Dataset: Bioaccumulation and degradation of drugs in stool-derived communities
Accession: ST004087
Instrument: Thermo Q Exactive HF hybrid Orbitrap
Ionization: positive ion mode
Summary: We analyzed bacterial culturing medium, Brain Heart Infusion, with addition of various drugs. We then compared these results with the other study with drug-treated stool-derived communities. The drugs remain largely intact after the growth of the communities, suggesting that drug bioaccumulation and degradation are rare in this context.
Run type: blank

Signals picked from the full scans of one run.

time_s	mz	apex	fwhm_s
209	80.1314	3.4e4	4
209	190.1074	3.2e4	4
209	178.1227	2.8e4	4
209	98.5123	8.0e4	15
209	210.1701	6.7e4	21
209	138.0550	6.3e4	16
209	79.0350	6.1e4	13
209	151.0616	4.7e4	4
209	167.0816	4.5e4	14
209	141.0659	3.9e4	12
209	187.1329	3.8e4	4
210	105.0742	4.8e4	15
210	279.1801	4.7e4	10
210	223.1542	4.3e4	6
210	213.0773	4.0e4	14
210	194.0813	3.8e4	5
210	204.1232	2.8e4	3
210	132.0961	1.0e5	3
210	203.1390	5.6e4	5
210	226.0824	4.4e4	2
210	155.1179	4.3e4	10
210	111.0807	3.8e4	7
211	318.8868	8.1e4	23
211	242.8731	4.3e4	5
211	151.0868	4.1e4	2
211	140.9618	3.8e4	7
211	392.8838	5.2e4	15
211	244.1910	4.6e4	10
211	226.9750	4.5e4	13
211	122.0813	4.3e4	11
211	98.0717	3.5e4	3
211	127.0585	3.1e4	3
211	139.0754	3.1e4	10
212	132.1082	8.6e4	2
212	229.1548	5.3e4	11
212	179.1430	4.8e4	10
212	73.0653	4.7e4	13
212	124.0588	4.4e4	9
212	313.8889	7.0e4	22
212	130.0653	4.6e4	3
212	261.1099	4.3e4	4
212	160.0970	4.1e4	3
212	98.0968	3.9e4	12
212	168.9195	6.1e4	34
212	165.1023	5.3e4	5
212	190.1225	4.4e4	4
212	282.9107	4.2e4	4
212	228.1051	3.9e4	4
212	85.0846	3.8e4	5
212	150.0625	3.2e4	4
213	214.1480	1.9e5	6
213	142.9591	4.7e4	6
213	196.9421	3.7e4	3
213	132.1079	1.0e5	8
213	326.2534	4.3e4	5
213	132.0925	3.7e4	3
213	275.9599	2.8e4	3
214	197.1672	4.5e4	2
214	214.0801	2.6e5	5
214	214.0294	1.6e5	6
214	462.1466	4.5e4	5
214	447.3469	4.3e4	2
214	182.9620	4.1e4	5
214	61.0112	3.9e4	14
214	193.9737	3.8e4	4
214	229.1993	3.6e4	4
214	380.1984	3.6e4	3
214	132.1112	3.3e4	4
214	143.9591	5.5e4	10
214	184.1330	4.0e4	5
214	74.0242	3.9e4	6
214	80.1314	3.9e4	3
215	214.1121	6.0e4	7
215	199.9879	5.6e4	3
215	336.9229	5.6e4	17
215	249.1851	5.0e4	3
215	251.0001	4.1e4	8
215	140.1071	4.1e4	3
215	359.8187	3.3e4	3
215	209.1537	4.3e4	5
215	163.1724	4.0e4	4
215	196.1877	3.7e4	5
216	433.3312	3.0e4	2
216	132.0960	1.0e5	5
216	213.1599	5.3e4	16
216	276.8967	5.2e4	3
216	87.0557	3.9e4	5
216	294.2272	3.4e4	7
217	177.0546	7.0e4	6
217	105.0450	4.0e4	3
217	212.1646	3.8e4	10
217	148.1121	3.6e4	3
217	195.1128	3.6e4	5
217	186.1125	3.3e4	5
217	107.0859	3.2e4	5
217	139.0500	5.4e4	6
217	202.1438	2.8e4	2
217	132.0964	8.0e4	9
217	90.0634	3.7e4	10
217	245.1861	3.5e4	6
218	538.5389	1.7e5	8
218	197.1674	6.0e4	5
218	87.0638	5.0e4	7
218	111.0807	4.3e4	7
218	162.9071	4.3e4	5
218	228.1051	3.0e4	3
218	214.1011	2.9e5	3
218	663.4537	1.7e5	8
218	77.0395	1.6e5	5
218	252.1888	5.0e4	20
218	194.0813	4.8e4	4
218	293.1957	4.7e4	16
218	560.5203	4.1e4	5
218	447.3465	2.9e4	5
218	217.0978	2.9e4	3
219	680.4805	3.7e5	7
219	214.1457	1.6e5	13
219	686.4386	5.4e4	5
219	682.4869	5.3e4	6
219	119.0854	4.8e4	6
219	249.2061	4.4e4	4
219	151.0866	4.3e4	5
219	708.5105	3.7e4	5
219	168.1384	4.3e4	3
219	149.0710	2.8e4	5
219	559.5172	9.4e4	5
219	148.0968	6.1e4	10
219	275.9598	5.4e4	8
219	142.9590	3.7e4	6
219	199.9173	3.6e4	7
219	150.1277	3.5e4	2
220	79.0236	9.7e4	6
220	587.5484	8.7e4	8
220	282.9105	4.4e4	7
220	140.1071	4.3e4	7
220	215.9799	4.1e4	4
220	123.1000	3.9e4	3
220	206.0668	3.8e4	5
220	208.1907	3.1e4	4
220	681.4835	1.7e5	7
220	197.1672	6.0e4	6
220	165.1023	4.0e4	5
220	69.0452	3.9e4	7
220	236.1494	3.4e4	3
221	160.9645	5.7e4	23
221	204.1233	2.8e4	3
221	268.1040	5.3e4	3
221	226.0121	3.2e4	5
222	84.0812	5.8e5	5
222	60.0575	4.3e4	5
222	72.0824	4.1e4	5
222	113.1075	2.8e4	3
222	249.1344	4.0e4	5
222	196.1524	3.5e4	4
222	588.5518	6.8e4	7
222	207.1591	4.8e4	20
222	567.5731	4.8e4	7
222	315.1499	4.0e4	8
222	250.1778	3.8e4	4
222	278.9077	2.7e4	4
223	462.1464	4.9e4	4
223	212.1489	4.3e4	17
223	147.0554	3.2e4	2
223	85.0845	5.5e4	6
223	215.9796	3.3e4	3
223	122.0603	3.3e4	7
223	251.0003	3.1e4	5
224	107.0607	3.6e4	3
224	112.0395	3.4e4	2
224	214.0353	9.4e4	7
224	132.0962	9.0e4	6
224	196.1217	4.5e4	7
224	615.5803	4.1e4	3
225	258.9802	4.4e4	6
226	326.9371	3.8e4	7
226	84.0812	7.2e5	4
226	345.9388	3.6e4	4
